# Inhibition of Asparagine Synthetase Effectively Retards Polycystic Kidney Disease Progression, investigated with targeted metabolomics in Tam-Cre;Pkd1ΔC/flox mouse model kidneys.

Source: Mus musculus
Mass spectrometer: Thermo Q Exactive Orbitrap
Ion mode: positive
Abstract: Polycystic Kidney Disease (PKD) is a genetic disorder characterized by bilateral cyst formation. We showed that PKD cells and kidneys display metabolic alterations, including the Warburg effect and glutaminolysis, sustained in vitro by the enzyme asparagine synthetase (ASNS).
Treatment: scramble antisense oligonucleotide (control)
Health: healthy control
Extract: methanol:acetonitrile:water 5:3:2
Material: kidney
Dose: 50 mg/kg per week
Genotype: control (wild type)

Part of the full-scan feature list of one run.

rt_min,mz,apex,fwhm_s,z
3.90,170.961,2.3e5,4,-
3.90,277.860,2.0e5,8,-
3.90,203.971,1.9e5,2,-
3.90,149.940,1.6e5,3,-
3.90,127.039,1.2e5,4,-
3.90,596.356,1.2e5,3,-
3.90,193.504,1.1e5,3,-
3.90,254.915,1.0e5,2,-
3.90,157.006,8.2e4,3,-
3.90,130.979,7.1e4,1,-
3.90,199.975,7.5e5,4,-
3.90,201.976,4.7e5,2,-
3.90,213.983,4.6e5,3,-
3.90,247.468,1.0e5,3,-
3.91,131.035,3.3e5,1,-
3.91,280.915,2.2e5,4,-
3.91,284.910,1.6e5,3,-
3.91,113.519,1.6e5,5,-
3.91,227.983,9.6e4,1,-
3.91,101.071,8.7e4,2,-
3.91,69.495,8.4e4,2,-
3.91,237.020,7.2e4,1,-
3.91,282.910,2.0e6,5,-
3.91,140.041,1.3e5,3,-
3.91,102.009,1.1e5,4,-
3.92,283.910,2.4e5,5,-
3.92,184.990,1.9e5,3,-
3.92,158.949,1.0e5,3,-
3.92,86.006,7.8e4,3,-
3.92,161.995,7.6e4,2,-
3.92,241.884,5.3e5,4,-
3.92,107.020,5.2e5,10,-
3.92,182.980,2.3e5,6,-
3.92,101.012,1.7e5,4,-
3.92,153.959,1.3e5,4,-
3.92,448.290,1.2e5,3,-
3.92,303.884,1.1e5,4,-
3.92,133.033,1.1e5,2,-
3.92,195.102,9.2e4,3,-
3.92,119.029,6.6e5,11,-
3.92,143.959,3.4e5,2,-
3.92,259.894,3.4e5,9,-
3.92,89.003,2.0e5,3,-
3.92,78.500,1.3e5,2,-
3.93,113.029,2.9e5,1,-
3.93,320.883,2.1e5,2,-
3.93,206.020,1.1e5,4,-
3.93,153.998,1.0e5,3,-
3.93,113.071,1.0e5,7,-
3.93,146.980,1.5e6,13,-
3.93,117.028,5.5e5,4,-
3.93,182.980,3.2e5,4,-
3.93,234.957,1.7e5,24,-
3.93,99.015,1.7e5,7,-
3.93,156.994,1.2e5,10,-
3.93,193.930,1.0e5,1,-
3.94,114.967,8.3e5,12,-
3.94,131.035,5.0e5,2,-
3.94,167.013,4.4e5,9,-
3.94,199.029,2.8e5,9,-
3.94,127.979,2.8e5,4,-
3.94,100.932,1.5e5,11,-
3.94,154.998,1.5e5,3,-
3.94,109.516,1.4e5,3,-
3.94,182.994,1.3e5,4,-
3.94,330.163,1.3e5,3,-
3.94,145.990,1.0e5,2,-
3.94,109.524,1.1e6,8,-
3.94,107.020,5.9e5,5,-
3.94,142.959,5.0e5,10,-
3.94,160.973,2.0e5,7,-
3.94,145.986,2.0e5,8,-
3.94,83.038,1.7e5,2,-
3.94,70.013,1.5e5,9,-
3.94,295.871,1.3e5,7,-
3.94,318.792,1.3e5,8,-
3.94,82.022,7.5e4,2,-
3.95,87.004,9.8e5,39,-
3.95,119.523,4.1e5,7,-
3.95,157.974,3.9e5,10,-
3.95,188.000,3.0e5,8,-
3.95,154.986,2.2e5,2,-
3.95,133.975,2.1e5,2,-
3.95,83.536,1.6e5,5,-
3.95,111.968,1.7e6,13,-
3.95,184.485,2.4e5,3,-
3.95,130.008,2.3e5,2,-
3.95,150.988,1.4e5,2,-
3.96,285.893,7.3e5,9,-
3.96,131.035,4.6e5,2,-
3.96,247.943,3.9e5,5,-
3.96,272.914,2.6e5,3,-
3.96,269.211,1.5e5,9,-
3.96,405.238,1.3e5,3,-
3.96,264.873,1.2e5,9,-
3.96,172.006,7.4e5,15,-
3.96,271.916,3.1e5,7,-
3.96,111.530,2.6e5,7,-
3.96,303.904,2.1e5,6,-
3.96,121.966,2.0e5,8,-
3.96,102.128,1.2e5,9,-
3.96,163.965,1.1e5,4,-
3.96,78.500,1.0e5,2,-
3.97,105.520,1.1e6,5,-
3.97,91.505,7.9e5,9,-
3.97,154.994,2.5e5,8,-
3.97,102.509,1.9e5,2,-
3.97,173.985,1.8e5,7,-
3.97,132.978,1.4e5,11,-
3.97,138.495,1.3e5,2,-
3.97,175.090,1.3e5,2,-
3.97,119.957,1.1e5,2,-
3.97,111.522,1.8e6,7,-
3.97,117.028,5.7e5,6,-
3.97,326.920,5.3e5,8,-
3.97,129.979,3.9e5,5,-
3.97,300.921,3.2e5,5,-
3.97,143.959,3.1e5,4,-
3.97,89.011,3.1e5,3,-
3.97,77.001,2.8e5,6,-
3.97,249.593,2.2e5,5,-
3.97,160.964,1.8e5,17,-
3.97,199.181,1.4e5,7,-
3.97,130.979,1.3e5,4,-
3.97,135.970,9.6e4,3,-
3.97,90.007,1.4e6,14,-
3.97,158.003,1.1e6,50,-
3.97,98.016,5.0e5,5,-
3.97,74.096,4.6e5,16,-
3.97,108.015,3.3e5,14,-
3.97,197.001,2.3e5,8,-
3.97,456.168,2.2e5,8,-
3.97,133.975,2.0e5,12,-
3.97,464.722,1.9e5,8,-
3.97,327.919,1.8e5,4,-
3.97,152.489,1.6e5,5,-
3.97,212.949,1.6e5,4,-
3.97,143.963,1.4e5,2,-
3.97,345.931,1.3e5,2,-
3.97,104.522,1.2e5,2,-
3.97,193.999,1.2e5,5,-
3.97,173.001,1.1e5,6,-
3.97,318.908,8.6e4,2,-
3.97,140.041,8.1e4,3,-
3.98,305.899,1.3e6,10,-
3.98,154.993,5.2e5,2,-
3.98,131.035,3.7e5,2,-
3.98,72.937,2.0e5,3,-
3.98,83.038,1.5e5,2,-
3.98,69.494,1.4e5,3,-
3.98,221.994,1.3e5,5,-
3.98,111.023,4.1e5,5,-
3.98,161.494,3.4e5,2,-
3.98,181.996,2.8e5,2,-
3.98,234.460,2.0e5,5,-
3.98,336.803,1.5e5,6,-
3.98,169.002,1.0e5,8,-
3.98,307.900,9.4e4,4,-
3.98,143.034,7.8e4,2,-
3.99,156.991,1.4e6,7,-
3.99,200.996,9.4e5,14,-
3.99,117.530,4.1e5,12,-
3.99,155.987,2.6e5,3,-
3.99,184.989,2.3e5,4,-
3.99,101.011,1.9e5,6,-
3.99,90.005,8.2e5,11,-
3.99,107.518,3.2e5,7,-
3.99,154.986,2.1e5,1,-
3.99,89.003,1.6e5,2,-
3.99,288.889,1.5e5,8,-
3.99,150.988,1.2e5,5,-
3.99,199.949,1.2e5,8,-
3.99,124.040,7.8e4,2,-
3.99,94.003,7.0e4,2,-
4.00,98.014,6.5e5,1,-
4.00,201.991,4.3e5,15,-
4.00,182.980,2.7e5,2,-
4.00,78.500,1.9e5,3,-
4.00,111.985,1.3e5,2,-
4.00,145.990,1.2e5,6,-
4.00,113.029,3.3e5,3,-
4.00,246.862,2.8e5,9,-
4.00,193.989,2.6e5,11,-
4.00,286.892,2.2e5,8,-
4.00,115.979,1.7e5,10,-
4.00,72.937,1.7e5,2,-
4.00,252.401,1.2e5,6,-
4.00,505.749,1.0e5,3,-
4.00,275.938,8.3e4,5,-
4.00,147.984,6.9e4,4,-
4.00,115.968,6.8e4,2,-
4.00,261.465,6.6e4,2,-
4.01,110.519,2.0e6,3,-
4.01,359.819,3.4e5,6,-
4.01,420.545,2.9e5,5,-
4.01,331.915,1.6e5,5,-
4.01,128.071,1.1e5,2,-
4.01,126.030,8.9e4,3,-
4.01,121.023,1.2e5,3,-
4.01,113.519,1.1e5,6,-
4.01,118.016,1.1e5,5,-
4.01,109.516,9.4e4,1,-
4.01,105.520,1.0e6,5,-
4.01,131.035,3.3e5,3,-
4.01,69.495,1.4e5,2,-
4.01,345.931,1.0e5,3,-
4.01,69.994,9.3e4,6,-
4.01,405.824,9.2e4,1,-
4.01,200.991,6.9e4,1,-
4.02,155.974,1.8e5,14,-
4.02,106.022,1.3e5,5,-
4.02,99.015,1.2e5,2,-
4.02,149.988,5.1e5,5,-
4.02,96.961,3.1e5,3,-
4.02,329.919,2.3e5,8,-
4.02,101.012,1.5e5,4,-
4.02,447.505,1.5e5,1,-
4.02,102.092,1.1e5,5,-
4.02,277.905,1.0e5,3,-
4.02,189.980,8.7e4,2,-
4.03,98.016,3.9e5,2,-
4.03,114.961,1.4e5,15,-
4.03,141.962,1.3e5,2,-
4.03,779.701,1.2e5,3,-
4.03,348.070,1.1e5,8,-
4.03,92.014,1.1e5,7,-
4.03,172.991,1.1e5,6,-
4.03,274.901,8.5e4,16,-
4.03,68.993,2.1e6,1,-
4.03,420.042,2.1e5,6,-
4.03,154.985,2.1e5,1,-
4.03,142.956,1.2e5,4,-
4.04,90.507,1.7e6,4,-
4.04,199.988,1.4e6,4,-
4.04,110.016,4.9e5,1,-
4.04,143.959,2.0e5,2,-
4.04,135.970,1.0e5,3,-
4.04,184.986,2.1e6,2,-
4.04,247.468,1.4e5,2,-
4.04,78.500,1.4e5,4,-
4.04,89.003,1.3e5,4,-
4.04,83.038,1.2e5,2,-
4.04,160.984,1.1e5,9,-
4.04,113.071,8.0e4,1,-
4.05,144.982,2.1e6,3,-
4.05,113.961,2.0e5,3,-
4.05,120.026,1.9e5,1,-
4.05,182.993,1.7e5,5,-
4.05,102.128,9.6e4,1,-
4.05,155.987,2.1e5,2,-
4.05,154.986,1.6e5,1,-
4.05,165.994,1.5e5,8,-
4.05,261.491,1.3e5,9,-
4.05,99.015,8.3e4,2,-
4.06,299.913,3.4e5,12,-
4.06,72.937,1.7e5,3,-
4.06,91.028,1.1e5,4,-
4.06,171.993,1.1e6,4,1
4.06,131.534,9.7e5,2,-
4.06,161.969,2.4e5,1,-
4.06,404.816,2.2e5,13,-
4.06,200.990,1.2e5,6,-
4.06,152.489,8.1e4,2,-
4.06,130.979,7.6e4,7,-
4.06,156.976,2.6e5,11,-
4.06,779.610,1.5e5,5,-
4.06,109.516,1.0e5,2,-
4.06,187.959,8.9e4,3,-
4.07,184.986,1.9e6,3,-
4.07,98.516,2.4e5,3,-
4.07,159.113,9.9e4,4,-
4.07,107.020,5.2e5,8,-
4.07,138.980,1.6e5,4,-
4.07,154.986,1.5e5,2,-
4.07,119.517,1.0e5,2,-
4.07,86.006,7.3e4,2,-
4.08,112.528,2.2e6,3,-
4.08,138.480,4.1e5,13,-
4.08,113.029,1.9e5,4,-
4.08,69.495,1.1e5,3,-
4.08,119.957,1.0e5,2,-
4.08,214.004,1.0e5,11,-
4.08,106.022,9.5e4,2,-
4.08,177.974,6.8e4,3,-
4.08,100.510,1.8e6,7,-
4.08,105.520,9.6e5,4,-
4.08,98.515,7.3e5,1,-
4.08,83.536,1.5e5,8,-
4.08,363.790,9.3e4,8,-
4.08,295.871,7.7e4,6,-
4.08,224.992,6.8e4,1,-
4.09,90.507,1.4e6,6,-
4.09,143.959,2.1e5,3,-
4.09,154.995,1.6e5,2,-
4.09,306.892,9.9e4,13,-
4.09,201.008,8.5e4,6,-
4.09,364.797,8.2e4,2,-
4.09,220.936,7.3e4,2,-
4.09,439.101,6.8e4,3,-
4.09,170.961,9.7e4,1,-
4.09,130.050,7.2e4,2,-
4.10,481.725,8.8e4,8,-
4.10,226.012,8.4e4,5,-
4.10,171.993,1.5e6,1,-
4.10,144.982,1.4e6,8,-
4.10,156.991,9.8e5,3,-
4.10,304.892,6.6e5,18,-
4.10,147.971,6.2e5,12,-
4.10,167.013,2.9e5,5,-
4.10,302.896,1.1e5,11,-
4.10,158.993,1.0e5,4,-
4.10,115.522,7.5e4,3,-
4.10,170.469,6.8e4,5,-
4.10,154.475,6.6e4,2,-
4.11,112.528,1.9e6,3,-
4.11,154.994,1.6e5,2,-
4.11,120.526,1.0e5,2,-
4.11,190.004,8.1e4,10,-
4.11,100.112,7.0e4,7,-
4.11,182.990,1.9e5,3,1
4.11,294.863,1.3e5,16,-
4.11,235.960,8.2e4,2,-
4.11,117.538,6.7e4,2,-
4.11,104.522,6.7e4,2,-
4.12,199.988,2.3e6,14,-
4.12,184.986,1.6e6,3,-
4.12,176.972,1.4e6,10,-
4.12,113.029,2.1e5,3,-
4.12,99.015,9.7e4,2,-
4.12,354.932,9.5e4,8,-
4.12,165.994,7.6e4,7,-
4.12,110.018,4.1e5,7,-
4.12,145.990,1.2e5,4,-
4.12,174.977,9.9e4,12,-
4.13,227.983,3.7e5,14,-
4.13,128.951,2.0e5,15,-
4.13,143.959,1.7e5,6,-
4.13,72.937,1.3e5,3,-
4.13,91.009,9.7e4,3,-
4.13,233.470,8.2e4,2,-
4.13,137.964,7.8e4,4,-
4.13,101.071,7.3e4,12,-
4.13,141.091,6.7e4,1,-
4.13,224.465,7.1e4,3,-
4.14,154.986,1.1e5,4,-
4.14,276.897,5.7e5,21,-
4.14,89.003,8.2e4,5,-
4.14,146.973,7.1e4,5,-
4.15,197.993,2.0e5,9,-
4.15,117.028,1.8e5,5,-
4.15,89.011,1.5e5,4,-
4.15,182.990,1.3e5,6,-
4.15,172.995,9.9e4,3,-
4.15,175.977,8.5e4,7,-
4.15,170.961,6.9e4,14,-
4.15,156.991,8.5e5,8,-
4.15,200.991,1.3e5,9,-
4.15,119.517,1.1e5,3,-
4.15,154.986,9.8e4,2,-
4.15,83.038,9.1e4,15,-
4.15,167.107,6.7e4,5,-
4.15,90.510,8.9e4,4,-
4.16,148.977,6.3e5,19,-
4.16,167.013,2.3e5,9,-
4.16,217.998,1.6e5,12,-
4.16,241.216,7.3e4,3,-
4.16,173.959,6.8e4,3,-
4.16,156.966,4.8e5,21,-
4.16,162.998,1.3e5,28,-
4.16,169.997,1.3e5,17,-
4.16,193.930,1.0e5,11,-
4.17,159.965,2.6e5,19,-
4.17,187.960,1.2e5,6,-
4.17,91.028,9.3e4,5,-
4.17,131.035,8.1e4,2,-
4.17,99.015,8.0e4,4,-
4.17,102.128,6.6e4,6,-
4.18,247.468,7.8e4,6,-
4.18,119.536,7.7e4,5,-
4.18,106.022,7.5e4,4,-
4.18,92.014,7.3e4,3,-
4.18,98.016,1.9e5,6,-
4.18,217.003,1.2e5,15,-
4.18,117.935,1.0e5,16,-
4.19,171.993,1.6e6,1,-
4.19,100.510,1.3e6,2,-
4.19,90.507,9.7e5,1,-
4.19,98.014,3.7e5,2,-
4.19,114.972,3.6e5,18,-
4.19,102.536,1.6e5,4,-
4.19,90.009,1.8e6,3,-
4.19,154.979,6.8e4,6,-
4.19,163.965,6.8e4,4,-
4.20,77.999,1.7e6,2,-
4.20,68.993,1.1e6,1,-
4.20,107.020,2.8e5,5,-
4.20,94.546,8.2e4,8,-
4.20,146.973,7.2e4,2,-
4.20,170.488,6.7e4,9,-
4.21,190.993,7.4e4,10,-
